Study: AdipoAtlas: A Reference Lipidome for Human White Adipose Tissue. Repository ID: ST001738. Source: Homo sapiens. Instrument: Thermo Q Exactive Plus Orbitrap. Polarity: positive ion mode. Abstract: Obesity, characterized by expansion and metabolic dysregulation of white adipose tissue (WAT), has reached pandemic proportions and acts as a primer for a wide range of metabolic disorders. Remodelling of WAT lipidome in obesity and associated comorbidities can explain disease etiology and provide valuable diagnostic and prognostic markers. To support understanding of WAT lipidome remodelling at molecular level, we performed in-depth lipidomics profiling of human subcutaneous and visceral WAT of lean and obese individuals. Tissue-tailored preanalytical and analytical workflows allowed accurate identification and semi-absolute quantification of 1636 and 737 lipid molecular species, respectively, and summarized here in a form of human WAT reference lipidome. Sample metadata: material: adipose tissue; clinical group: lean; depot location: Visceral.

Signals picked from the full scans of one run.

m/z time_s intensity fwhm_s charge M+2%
330.250 101 5.8e5 12 - -
199.097 101 4.3e5 8 - -
562.890 101 4.1e5 14 - -
300.281 101 3.8e5 17 - -
601.385 101 2.9e5 15 - -
795.558 101 2.5e5 26 - -
368.228 101 2.3e5 8 - -
767.025 102 1.3e6 21 1 -
163.083 102 4.6e5 10 - -
809.574 102 2.9e5 7 - -
781.041 102 9.5e5 26 - -
176.093 102 6.7e5 6 - -
301.126 102 6.3e5 6 - -
426.270 102 4.1e5 6 - -
214.095 102 2.7e5 5 - -
534.858 103 2.5e6 17 - -
527.905 103 6.7e5 10 - -
177.114 103 6.0e5 6 - -
204.125 103 4.9e5 5 - -
202.109 103 4.8e5 10 - -
167.093 103 4.2e5 6 - -
829.575 103 3.3e5 18 - -
188.093 103 3.1e5 8 - -
164.093 103 2.9e5 6 - -
218.140 103 2.9e5 8 - -
416.257 103 2.7e5 10 - -
432.297 103 2.6e5 6 - -
208.156 103 2.6e5 5 - -
189.114 103 2.5e5 5 - -
181.145 103 2.4e5 13 - -
185.065 103 4.5e5 10 - -
181.086 103 3.0e5 12 - -
153.060 103 2.4e5 10 - -
216.097 104 2.9e5 22 - -
214.084 104 2.8e5 14 - -
214.085 104 2.8e5 13 - -
543.302 104 2.5e5 11 - -
456.837 104 1.2e6 12 - -
166.052 104 3.4e5 27 - -
894.636 104 2.3e5 10 - -
199.039 105 2.8e6 26 - -
165.114 105 1.4e6 7 - -
340.260 105 1.1e6 30 - -
418.265 105 6.4e5 12 - -
584.401 105 5.4e5 13 2 -
161.082 105 4.2e5 5 - -
175.098 105 3.6e5 5 - -
966.657 105 2.5e5 11 - -
342.254 105 2.4e5 16 - -
229.120 105 2.3e5 13 - -
151.098 106 2.1e6 7 - -
163.098 106 1.6e6 6 1 -
178.109 106 9.6e5 7 - -
190.109 106 7.6e5 6 - -
817.069 106 6.1e5 19 2 -
485.858 106 5.4e5 14 - -
166.072 106 3.0e5 11 - -
456.335 106 2.5e6 12 1 -
565.283 106 2.4e6 18 1 5
766.523 106 1.7e6 20 - -
169.086 106 1.3e6 9 1 -
780.539 106 1.1e6 22 - -
367.208 106 9.1e5 12 1 -
513.387 106 7.6e5 12 2 -
803.555 106 4.9e5 19 - -
830.582 106 4.3e5 15 2 -
581.257 106 3.9e5 15 - -
513.352 106 3.3e5 10 2 -
520.341 106 3.2e5 17 - -
532.297 106 3.0e5 14 - -
511.304 106 2.9e5 12 - -
597.408 106 2.4e5 17 - -
493.293 106 2.4e5 11 - -
526.395 107 5.8e5 12 2 -
588.359 107 2.8e5 17 - -
217.107 107 2.7e5 2 - -
499.335 107 1.0e6 25 2 -
171.102 107 5.0e5 10 - -
571.895 107 2.4e5 10 - -
527.403 108 9.2e5 11 1 -
767.527 108 6.3e5 22 - -
185.117 108 3.9e5 8 - -
158.973 108 2.6e6 51 - -
502.348 108 2.0e6 11 2 -
490.286 108 8.0e5 29 - -
449.327 108 6.6e5 11 2 -
197.079 108 6.4e5 9 - -
522.352 108 3.7e5 14 - -
217.107 108 2.4e5 3 - -
153.091 109 4.7e5 18 - -
571.392 109 2.6e5 19 - -
422.775 109 3.2e5 8 2 -
830.077 109 3.0e5 16 - -
323.723 109 2.9e5 17 - -
338.421 109 2.8e5 5 - -
336.568 110 3.8e5 3 - -
215.089 110 3.3e5 9 - -
549.380 110 2.3e5 15 - -
157.086 110 1.5e6 12 1 -
307.227 110 2.8e5 7 - -
338.622 110 2.6e5 11 - -
391.321 111 7.2e5 6 1 -
479.315 111 2.5e5 9 - -
249.117 111 2.4e5 15 - -
251.164 111 2.3e5 8 - -
834.682 111 2.3e6 5 1 17
454.389 111 1.5e6 6 1 -
228.069 111 5.6e5 321 - -
447.287 111 5.5e5 7 1 -
839.637 111 5.4e5 5 1 -
151.075 111 5.2e5 7 - -
293.211 111 3.0e5 7 - -
265.180 111 2.4e5 8 - -
648.380 112 1.1e6 20 - -
485.356 112 9.9e5 13 - -
803.054 112 9.0e5 23 1 -
562.334 112 8.9e5 19 - -
358.368 112 7.3e5 8 1 -
816.568 112 6.1e5 20 - -
482.265 112 4.9e5 13 - -
426.358 112 4.6e5 5 - -
492.364 112 4.5e5 10 2 -
467.385 112 4.2e5 6 1 -
177.091 112 4.1e5 7 - -
321.243 112 4.0e5 6 - -
391.231 112 3.9e5 13 2 -
179.107 112 3.1e5 5 - -
488.305 112 2.6e5 7 - -
423.025 112 2.4e5 7 - -
163.075 112 2.3e5 6 - -
521.349 112 1.4e6 27 - -
528.375 112 7.7e5 12 - -
167.049 112 4.7e5 21 - -
335.258 112 3.6e5 5 - -
356.352 112 3.4e5 11 - -
542.390 112 3.0e5 13 - -
555.398 112 2.6e5 11 - -
570.385 113 8.0e5 17 2 -
408.319 113 3.1e5 5 - -
214.095 113 3.2e5 13 - -
167.093 114 3.6e5 9 - -
214.085 114 3.1e5 8 - -
708.614 114 2.5e6 10 1 10
407.316 114 1.2e6 6 - -
185.117 114 4.5e5 5 - -
504.338 114 3.2e5 10 - -
341.263 114 2.6e5 24 - -
278.190 115 2.7e6 11 1 -
481.262 115 2.4e6 12 - -
514.861 115 1.1e6 13 - -
802.552 115 1.0e6 26 - -
312.290 115 8.5e5 25 - -
535.364 115 4.3e5 9 2 -
468.971 115 3.8e5 7 3 -
360.150 115 2.5e5 11 - -
245.027 115 2.3e5 7 - -
556.369 115 2.4e6 16 2 -
789.038 115 1.3e6 24 - -
330.337 115 1.0e6 7 1 -
170.118 115 8.3e5 6 - -
497.236 115 7.7e5 13 1 -
171.102 115 4.9e5 5 - -
294.243 115 4.3e5 8 - -
352.231 115 3.5e5 4 - -
852.595 115 3.3e5 16 2 -
420.332 116 4.1e5 6 - -
188.128 116 3.7e5 8 - -
175.985 116 2.4e6 79 - -
478.348 117 1.6e6 13 - -
171.101 117 5.1e5 2 - -
351.980 117 4.9e5 7 2 -
349.220 117 3.3e5 8 - -
214.084 117 2.9e5 9 - -
282.269 117 3.8e5 9 - -
172.133 117 3.4e5 10 - -
623.398 117 3.3e5 34 - -
281.785 117 2.9e5 4 - -
789.540 118 6.7e5 25 - -
282.291 118 5.1e5 8 - -
459.280 118 4.4e5 13 - -
649.384 118 4.0e5 17 - -
514.359 118 2.0e6 12 - -
301.284 118 9.7e5 7 - -
521.850 118 8.4e5 22 - -
549.416 118 8.1e5 12 2 -
411.234 118 6.5e5 14 - -
293.191 118 5.7e5 6 - -
310.310 118 4.9e5 8 - -
207.109 118 4.7e5 13 - -
235.119 118 4.3e5 15 - -
215.139 118 3.8e5 7 - -
471.842 118 3.2e5 8 - -
320.958 118 2.8e5 16 - -
775.022 118 2.8e5 7 - -
852.090 118 2.8e5 23 - -
159.102 118 2.3e5 6 - -
528.876 119 6.3e5 13 - -
296.295 119 6.1e5 10 - -
303.300 119 5.3e5 10 - -
185.059 119 3.9e5 16 - -
